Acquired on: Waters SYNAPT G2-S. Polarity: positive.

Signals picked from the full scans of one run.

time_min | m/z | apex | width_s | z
21.00 | 1112.612 | 4.1e2 | 3 | -
21.01 | 591.399 | 4.2e2 | 8 | -
21.01 | 499.346 | 4.4e2 | 2 | -
21.01 | 524.836 | 3.8e2 | 1 | -
21.01 | 1026.566 | 3.7e2 | 6 | -
21.01 | 790.541 | 7.1e2 | 1 | -
21.01 | 1112.622 | 4.7e2 | 4 | -
21.01 | 448.032 | 3.8e2 | 2 | -
21.02 | 499.035 | 5.5e2 | 2 | -
21.03 | 856.546 | 6.7e2 | 4 | -
21.03 | 1030.635 | 5.4e2 | 6 | 1
21.03 | 471.797 | 4.0e2 | 1 | -
21.03 | 609.346 | 3.6e2 | 2 | 1
21.03 | 790.546 | 5.0e2 | 1 | -
21.03 | 524.334 | 4.9e2 | 7 | -
21.03 | 1025.676 | 4.5e2 | 1 | -
21.03 | 965.667 | 4.4e2 | 7 | -
21.03 | 499.289 | 3.7e2 | 6 | -
21.03 | 565.381 | 3.7e2 | 1 | 2
21.04 | 565.826 | 4.1e2 | 2 | -
21.04 | 966.644 | 6.0e2 | 6 | -
21.04 | 713.029 | 4.6e2 | 11 | -
21.04 | 937.510 | 4.0e2 | 1 | 1
21.05 | 937.531 | 7.5e2 | 3 | -
21.05 | 1068.713 | 4.5e2 | 4 | -
21.05 | 856.538 | 3.8e2 | 1 | 1
21.05 | 966.661 | 5.3e2 | 2 | 1
21.05 | 334.321 | 4.8e2 | 3 | -
21.05 | 899.580 | 6.8e2 | 3 | 1
21.05 | 497.034 | 5.4e2 | 4 | -
21.05 | 849.476 | 4.7e2 | 3 | -
21.06 | 490.832 | 5.6e2 | 3 | -
21.06 | 480.313 | 4.4e2 | 3 | -
21.07 | 446.034 | 4.7e2 | 4 | -
21.08 | 1194.030 | 3.9e2 | 2 | -
21.08 | 306.723 | 4.0e2 | 1 | -
21.09 | 524.339 | 4.4e2 | 1 | -
21.09 | 587.838 | 4.0e2 | 2 | 2
21.09 | 791.516 | 3.6e2 | 3 | -
21.10 | 458.297 | 4.3e2 | 2 | -
